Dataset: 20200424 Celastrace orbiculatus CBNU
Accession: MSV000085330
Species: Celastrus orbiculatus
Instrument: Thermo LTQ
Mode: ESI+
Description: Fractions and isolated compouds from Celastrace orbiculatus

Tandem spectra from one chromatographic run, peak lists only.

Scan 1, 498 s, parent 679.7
209.1|4; 336.2|6; 435.4|20; 436.4|6; 452.6|4; 453.5|5; 643.7|4; 661.7|100; 662.7|32

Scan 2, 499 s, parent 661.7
209.1|8; 210.1|11; 226.2|4; 228.2|4; 309.3|7; 326.4|34; 327.5|3; 335.2|3; 336.2|26; 337.3|19; 338.2|3; 417.4|4; 434.7|6; 435.5|38; 436.4|50; 437.5|6; 452.5|96; 453.4|18; 534.8|6; 545.2|4; 551.5|3; 561.5|13; 562.6|83; 563.5|13; 617.7|4; 643.6|100; 644.6|28

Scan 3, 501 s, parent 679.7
209.1|5; 226.2|3; 336.3|5; 337.3|3; 435.4|17; 436.4|7; 452.5|4; 453.5|5; 562.6|3; 661.6|100; 662.6|34

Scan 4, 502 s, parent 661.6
209.2|8; 210.2|8; 226.2|3; 309.3|7; 326.4|30; 327.3|4; 336.2|35; 337.2|21; 417.5|5; 434.7|5; 435.5|30; 436.4|41; 437.5|6; 452.5|80; 453.4|21; 535.6|4; 544.6|7; 550.5|4; 551.7|4; 561.6|10; 562.5|62; 563.6|8; 643.6|100; 644.7|22

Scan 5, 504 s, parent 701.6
457.5|2; 458.3|1; 493.3|1; 574.6|1; 591.6|2; 592.7|1; 657.6|2; 658.7|2; 683.6|13; 684.7|11; 701.7|100

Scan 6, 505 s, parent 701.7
457.5|2; 458.5|1; 493.5|1; 591.7|1; 657.6|2; 658.7|1; 683.6|11; 684.6|6; 699.6|1; 701.7|100

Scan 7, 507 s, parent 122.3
80.8|4; 101.3|11; 101.9|100; 109.8|4; 110.6|21

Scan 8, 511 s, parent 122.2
78.8|4; 80.8|7; 101.0|7; 101.9|100; 104.9|5; 110.1|17; 110.8|11

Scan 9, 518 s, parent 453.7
210.1|6; 276.8|3; 337.3|8; 340.4|10; 381.1|3; 390.1|21; 435.6|5; 444.6|100; 445.6|9

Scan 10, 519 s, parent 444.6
209.1|7; 210.1|14; 226.2|11; 227.3|4; 331.5|33; 336.3|21; 337.3|8; 340.0|5; 381.1|19; 386.1|4; 395.0|37; 435.6|100; 436.5|11

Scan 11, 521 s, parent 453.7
210.1|7; 227.2|3; 337.3|8; 340.5|11; 381.0|4; 390.1|25; 435.6|5; 444.6|100; 445.5|8

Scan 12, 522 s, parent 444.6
209.1|7; 210.1|13; 226.1|10; 326.5|4; 331.4|21; 336.3|14; 337.3|10; 340.0|4; 381.1|26; 382.0|4; 395.0|31; 435.6|100; 436.5|13

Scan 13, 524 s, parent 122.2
78.9|3; 80.8|8; 100.8|9; 101.9|100; 104.9|6; 109.7|10; 110.6|22

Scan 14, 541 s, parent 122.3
80.9|4; 100.9|4; 101.9|100; 104.8|3; 110.1|11; 110.8|13

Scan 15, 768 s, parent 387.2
118.9|17; 127.0|27; 136.9|9; 144.9|8; 203.1|6; 233.0|15; 245.0|14; 263.0|60; 265.2|33; 281.1|100; 369.3|27

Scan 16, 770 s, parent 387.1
118.9|19; 126.9|27; 137.0|8; 145.0|10; 203.1|6; 233.1|17; 245.0|12; 263.1|57; 265.2|37; 281.1|100; 369.3|31

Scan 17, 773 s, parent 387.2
118.9|22; 126.9|26; 137.0|5; 145.0|13; 203.0|3; 215.1|4; 233.1|23; 245.1|17; 263.1|70; 265.2|26; 281.1|100; 369.3|35

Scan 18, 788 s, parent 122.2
78.9|3; 80.8|11; 100.9|4; 101.9|100; 105.0|7; 110.0|6; 110.7|13; 121.9|3

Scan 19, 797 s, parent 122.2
78.9|5; 80.7|13; 100.8|6; 101.9|100; 104.8|5; 110.5|27; 122.1|4

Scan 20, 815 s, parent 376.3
209.1|22; 219.1|4; 275.2|6; 292.2|10; 293.2|84; 302.2|100; 358.3|27

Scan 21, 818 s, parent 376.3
209.1|21; 210.1|4; 275.2|7; 292.4|11; 293.3|77; 302.2|100; 358.3|31

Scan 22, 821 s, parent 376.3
209.1|21; 275.0|9; 292.4|10; 293.3|77; 302.2|100; 358.3|27

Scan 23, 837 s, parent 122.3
80.8|5; 101.9|100; 110.2|11; 110.8|17

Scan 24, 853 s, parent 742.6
449.4|16; 461.5|5; 639.5|13; 657.5|72; 675.5|100; 707.3|3

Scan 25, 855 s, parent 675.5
265.2|4; 449.4|8; 461.5|7; 515.4|11; 621.6|12; 639.5|29; 657.6|100

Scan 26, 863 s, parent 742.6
449.4|15; 461.4|6; 639.5|12; 657.5|76; 675.5|100; 689.4|4; 707.5|3

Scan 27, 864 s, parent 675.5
265.2|5; 405.4|5; 449.3|12; 461.4|10; 515.5|8; 621.7|12; 639.6|35; 657.5|100

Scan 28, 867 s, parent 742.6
449.4|14; 461.5|6; 639.5|10; 657.5|78; 675.5|100

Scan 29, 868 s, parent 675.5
265.1|6; 405.4|5; 449.5|13; 461.4|7; 515.4|6; 621.7|11; 639.6|29; 657.6|100

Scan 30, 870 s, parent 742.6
449.4|16; 461.5|6; 639.5|14; 657.5|75; 675.5|100; 689.5|4

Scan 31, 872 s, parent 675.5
265.2|4; 405.3|5; 449.4|10; 461.4|10; 515.5|5; 603.7|3; 621.6|12; 639.5|28; 657.6|100

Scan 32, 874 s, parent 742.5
449.3|14; 461.5|6; 639.6|12; 657.5|73; 675.5|100

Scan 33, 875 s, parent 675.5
265.1|5; 405.4|6; 449.4|11; 461.4|8; 497.5|4; 515.4|8; 603.6|3; 621.6|12; 639.5|34; 657.5|100

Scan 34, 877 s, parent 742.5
449.4|15; 461.5|5; 639.5|14; 657.5|81; 675.5|100; 689.5|3

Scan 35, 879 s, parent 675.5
265.2|3; 405.4|6; 449.5|8; 461.4|8; 515.5|6; 603.6|3; 621.6|10; 639.6|29; 657.5|100

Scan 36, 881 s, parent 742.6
449.3|15; 461.4|5; 639.5|12; 657.5|75; 675.5|100; 689.4|3

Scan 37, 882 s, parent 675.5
265.1|3; 405.5|4; 449.5|10; 461.4|9; 515.5|7; 621.6|10; 639.6|30; 657.5|100

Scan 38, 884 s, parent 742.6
449.4|14; 461.4|5; 639.6|14; 657.5|81; 675.5|100; 689.4|4

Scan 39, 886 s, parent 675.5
265.2|6; 405.4|4; 449.4|9; 461.5|7; 515.4|7; 603.6|4; 621.5|14; 639.6|28; 657.5|100

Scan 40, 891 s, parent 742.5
449.4|14; 461.4|6; 639.6|14; 657.5|75; 675.5|100; 689.4|4; 707.4|3
